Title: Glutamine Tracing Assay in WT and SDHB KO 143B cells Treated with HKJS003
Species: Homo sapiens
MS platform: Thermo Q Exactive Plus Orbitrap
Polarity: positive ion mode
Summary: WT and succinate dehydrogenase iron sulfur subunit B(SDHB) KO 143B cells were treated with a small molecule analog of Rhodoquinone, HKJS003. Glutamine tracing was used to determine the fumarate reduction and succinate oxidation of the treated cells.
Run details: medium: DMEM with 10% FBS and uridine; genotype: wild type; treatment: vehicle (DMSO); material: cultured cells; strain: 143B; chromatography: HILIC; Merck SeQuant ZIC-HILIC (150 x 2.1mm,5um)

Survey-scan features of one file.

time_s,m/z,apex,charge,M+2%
909,100.040,3.9e4,-,-
909,85.065,3.3e4,-,-
909,160.153,3.3e4,-,-
912,190.108,5.6e4,-,-
912,197.009,4.7e4,-,-
912,126.055,4.4e4,-,-
912,283.227,4.1e4,-,-
912,146.118,3.8e4,-,-
915,159.169,9.0e4,-,-
915,133.105,4.6e4,-,-
915,206.118,4.3e4,-,-
915,157.994,3.5e4,-,-
915,399.250,3.3e4,-,-
916,133.101,6.0e4,-,-
916,118.091,4.2e4,-,-
916,212.165,3.7e4,-,-
916,236.957,3.5e4,-,-
916,165.139,3.5e4,-,-
918,119.086,8.5e4,-,-
918,214.180,5.3e4,-,-
918,213.112,4.2e4,-,-
919,89.108,1.7e5,-,-
919,165.049,6.0e4,-,-
919,375.938,5.5e4,-,-
919,163.033,4.2e4,-,-
919,207.138,4.0e4,-,-
919,180.067,3.4e4,-,-
920,150.027,4.6e4,-,-
920,99.081,4.6e4,-,-
920,377.229,3.8e4,-,-
920,379.969,3.5e4,-,-
922,108.058,9.6e4,-,-
922,274.201,5.4e4,-,-
922,103.006,5.4e4,-,-
922,246.170,4.9e4,-,-
922,144.066,4.6e4,-,-
922,152.118,4.4e4,-,-
922,300.254,3.9e4,-,-
922,179.143,3.6e4,-,-
923,193.144,5.6e4,-,-
923,172.112,5.5e4,-,-
923,220.133,4.3e4,-,-
923,761.220,4.2e4,-,-
923,253.180,4.0e4,-,-
923,154.134,3.6e4,-,-
925,184.986,6.4e4,-,-
925,240.181,4.0e4,-,-
926,105.045,5.3e4,-,-
926,198.149,5.0e4,-,-
926,162.907,4.1e4,-,-
926,139.112,4.1e4,-,-
926,148.087,4.0e4,-,-
926,199.097,4.0e4,-,-
926,168.077,3.3e4,-,-
928,219.983,4.9e4,-,-
928,166.134,4.3e4,-,-
928,141.066,3.4e4,-,-
929,117.066,4.6e4,-,-
929,210.149,3.5e4,-,-
931,134.097,4.6e4,-,-
931,163.033,4.4e4,-,-
931,140.143,3.7e4,-,-
932,107.061,5.0e4,-,-
932,201.123,3.2e4,-,-
933,612.183,6.0e4,-,-
935,130.154,1.4e5,-,-
935,127.123,5.3e4,-,-
935,159.100,4.2e4,-,-
935,229.236,3.5e4,-,-
935,210.113,3.4e4,-,-
936,119.086,9.2e4,-,-
936,161.096,4.2e4,-,-
936,215.158,4.1e4,-,-
938,151.076,5.2e4,-,-
938,169.086,4.6e4,-,-
938,201.112,4.1e4,-,-
938,294.228,4.1e4,-,-
938,222.921,3.6e4,-,-
938,167.093,3.2e4,-,-
939,74.105,4.5e4,-,-
939,196.154,4.1e4,-,-
939,115.076,3.9e4,-,-
939,99.081,3.9e4,-,-
939,274.201,3.8e4,-,-
939,239.128,3.6e4,-,-
941,149.133,5.2e4,-,-
941,208.170,4.3e4,-,-
941,183.113,4.0e4,-,-
941,126.075,3.7e4,-,-
942,200.013,5.7e4,-,-
942,283.227,4.5e4,-,-
942,177.128,3.0e4,-,-
944,214.180,7.4e4,-,-
944,475.957,5.3e4,-,-
944,117.066,4.8e4,-,-
944,165.091,4.3e4,-,-
944,139.050,4.2e4,-,-
944,141.066,4.0e4,-,-
946,237.955,4.1e4,-,-
946,227.128,4.1e4,-,-
946,188.111,3.6e4,-,-
946,133.076,3.4e4,-,-
948,102.055,3.8e4,-,-
949,185.154,5.0e4,-,-
949,379.969,4.7e4,-,-
949,147.113,4.3e4,-,-
949,222.112,4.2e4,-,-
949,85.065,4.1e4,-,-
949,209.117,3.9e4,-,-
949,132.081,3.7e4,-,-
949,230.139,3.5e4,-,-
951,300.254,4.7e4,-,-
951,83.050,3.9e4,-,-
952,157.994,5.4e4,-,-
952,213.112,5.0e4,-,-
952,119.040,3.5e4,-,-
952,283.263,3.3e4,-,-
952,229.236,3.3e4,-,-
954,220.133,4.1e4,-,-
954,165.128,4.1e4,-,-
954,240.181,3.4e4,-,-
954,140.071,3.2e4,-,-
955,119.086,9.5e4,-,-
955,181.015,5.2e4,-,-
955,210.149,3.8e4,-,-
955,162.907,3.7e4,-,-
955,152.118,3.3e4,-,-
957,137.065,3.7e4,-,-
958,184.986,4.9e4,-,-
958,206.118,3.9e4,-,-
958,113.104,3.2e4,-,-
959,134.097,5.5e4,-,-
959,197.129,4.7e4,-,-
959,253.180,4.1e4,-,-
959,168.077,4.0e4,-,-
961,88.079,6.5e4,-,-
961,198.113,4.7e4,-,-
962,130.154,1.4e5,-,-
962,183.113,5.9e4,-,-
962,106.087,4.4e4,-,-
962,118.082,4.4e4,-,-
962,141.066,4.1e4,-,-
962,304.176,3.9e4,-,-
962,102.067,3.9e4,-,-
962,188.111,3.8e4,-,-
962,120.056,3.3e4,-,-
965,160.153,3.8e4,-,-
967,138.055,4.5e4,-,-
968,138.066,5.3e4,-,-
968,76.104,3.8e4,-,-
968,268.139,3.5e4,-,-
968,207.138,3.2e4,-,-
970,119.086,8.8e4,-,-
970,106.066,4.4e4,-,-
970,166.098,4.3e4,-,-
970,217.107,4.0e4,-,-
970,156.081,3.9e4,-,-
970,84.064,3.9e4,-,-
970,135.102,3.7e4,-,-
971,88.079,5.9e4,-,-
971,280.984,4.2e4,-,-
972,159.100,4.2e4,-,-
974,225.173,4.1e4,-,-
974,113.112,4.0e4,-,-
975,165.048,4.4e4,-,-
975,167.093,3.1e4,-,-
977,294.228,4.0e4,-,-
977,153.139,3.9e4,-,-
978,180.150,4.0e4,-,-
978,179.118,3.5e4,-,-
980,103.006,5.6e4,-,-
980,182.154,5.5e4,-,-
980,399.013,3.8e4,-,-
980,214.144,3.5e4,-,-
980,148.087,3.2e4,-,-
981,111.044,3.6e4,-,-
984,218.984,4.4e4,-,-
